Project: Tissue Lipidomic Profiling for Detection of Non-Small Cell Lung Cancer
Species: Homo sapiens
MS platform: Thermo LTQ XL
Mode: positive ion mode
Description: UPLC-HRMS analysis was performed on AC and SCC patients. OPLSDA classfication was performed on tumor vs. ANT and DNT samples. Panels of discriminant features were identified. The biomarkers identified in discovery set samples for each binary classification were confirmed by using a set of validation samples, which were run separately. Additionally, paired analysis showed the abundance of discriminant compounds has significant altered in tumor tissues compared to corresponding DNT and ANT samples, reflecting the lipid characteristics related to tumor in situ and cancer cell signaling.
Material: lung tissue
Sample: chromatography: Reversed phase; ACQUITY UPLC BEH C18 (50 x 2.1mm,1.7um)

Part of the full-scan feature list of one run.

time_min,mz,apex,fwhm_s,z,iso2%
14.63,785.7331,7.6e5,6,-,-
14.63,919.7364,6.9e5,17,-,-
14.63,739.6260,6.3e5,19,-,-
14.63,929.7922,5.8e5,9,-,-
14.65,671.6137,1.7e6,27,-,-
14.65,922.3099,1.7e6,12,1,-
14.65,722.6665,1.5e6,12,1,-
14.65,871.7348,1.4e6,11,-,-
14.65,926.7552,1.2e6,20,1,-
14.65,696.6497,1.0e6,5,-,-
14.65,645.5981,7.5e5,16,-,-
14.65,794.5637,5.9e5,16,-,-
14.65,793.5662,4.6e5,10,-,-
14.65,861.6392,4.5e5,10,-,-
14.67,313.2734,2.3e6,12,-,-
14.67,920.3108,1.6e6,12,-,-
14.67,921.3110,1.6e6,10,-,-
14.67,897.6942,1.4e6,7,-,-
14.67,1013.7766,1.1e6,8,-,-
14.67,748.6806,1.0e6,10,-,-
14.67,890.7229,1.0e6,13,-,-
14.67,116.1436,1.0e6,42,-,-
14.67,722.5074,9.6e5,27,1,-
14.67,765.6423,8.3e5,25,-,-
14.67,913.6673,8.1e5,14,-,-
14.67,668.5939,5.3e5,9,-,-
14.69,1004.7884,7.5e6,10,1,24
14.69,551.5030,5.7e6,10,1,-
14.69,756.7009,1.4e6,8,1,-
14.69,701.6011,1.2e6,24,-,-
14.69,978.7726,1.2e6,9,1,-
14.69,1035.7592,9.7e5,9,1,-
14.69,854.7366,6.2e5,16,-,-
14.69,732.6176,5.5e5,17,-,-
14.69,682.4866,5.3e5,9,-,-
14.69,114.5323,5.3e5,7,-,-
14.69,810.6815,4.5e5,8,-,-
14.73,603.5343,6.7e6,14,1,-
14.73,1055.2968,6.3e6,7,1,62
14.73,1054.2963,5.5e6,9,-,-
14.73,942.7536,4.4e6,10,1,-
14.73,740.5220,2.7e6,9,1,-
14.73,738.6599,2.6e6,10,1,-
14.73,694.7176,1.9e6,8,1,-
14.73,768.5534,1.6e6,18,1,-
14.73,361.2734,1.4e6,14,-,-
14.73,707.6685,1.3e6,8,-,-
14.73,663.6823,1.2e6,12,-,-
14.73,712.6443,1.1e6,9,1,-
14.73,580.5377,1.0e6,10,-,-
14.73,761.5878,7.8e5,24,-,-
14.73,784.5266,4.5e5,12,-,-
14.75,890.7787,4.1e6,34,-,-
14.75,992.7673,4.1e6,7,1,-
14.75,1045.8150,1.2e6,17,1,-
14.75,766.5372,1.0e6,16,-,-
14.75,422.3029,9.2e5,42,-,-
14.75,226.1800,9.0e5,61,-,-
14.75,308.2947,7.9e5,26,-,-
14.75,947.7089,7.4e5,6,-,-
14.75,869.7192,5.9e5,9,-,-
14.75,343.2955,5.9e5,11,-,-
14.75,338.2771,5.1e5,7,-,-
14.76,764.6751,7.6e6,12,1,15
14.76,866.7222,4.1e6,14,1,-
14.76,667.6781,2.1e6,8,-,-
14.76,828.7262,1.5e6,5,-,-
14.76,718.5376,1.4e6,11,1,-
14.76,186.0437,9.4e5,58,-,-
14.76,744.5536,8.1e5,8,-,-
14.76,919.8116,8.1e5,26,-,-
14.76,808.7016,5.5e5,7,-,-
14.78,871.7638,2.8e6,10,1,-
14.78,1097.8860,9.3e5,24,1,-
14.78,1016.8016,8.3e5,12,1,-
14.78,1082.8337,7.5e5,12,-,-
14.78,607.5587,7.3e5,9,-,-
14.78,931.8057,6.0e5,20,-,-
14.80,990.7870,2.3e6,13,1,-
14.80,892.7928,2.2e6,36,-,-
14.80,828.6844,1.4e6,8,-,-
14.80,901.6713,1.3e6,5,-,-
14.80,716.6311,1.0e6,5,-,-
14.80,769.6310,8.5e5,9,-,-
14.80,415.3894,8.1e5,11,-,-
14.80,205.0682,8.0e5,25,-,-
14.80,321.3151,7.5e5,11,-,-
14.80,723.5316,5.4e5,9,-,-
14.82,941.8045,7.8e6,9,1,29
14.82,700.6572,7.6e6,8,1,-
14.82,858.6935,5.5e6,9,1,20
14.82,736.7284,3.6e6,8,1,-
14.82,923.7070,1.2e6,5,-,-
14.82,799.7490,1.2e6,5,-,-
14.82,748.5430,1.1e6,36,-,-
14.82,721.5778,1.1e6,21,-,-
14.82,800.7508,1.0e6,7,-,-
14.82,795.6483,8.9e5,7,-,-
14.82,381.0791,8.2e5,24,-,-
14.82,330.3364,6.1e5,21,-,-
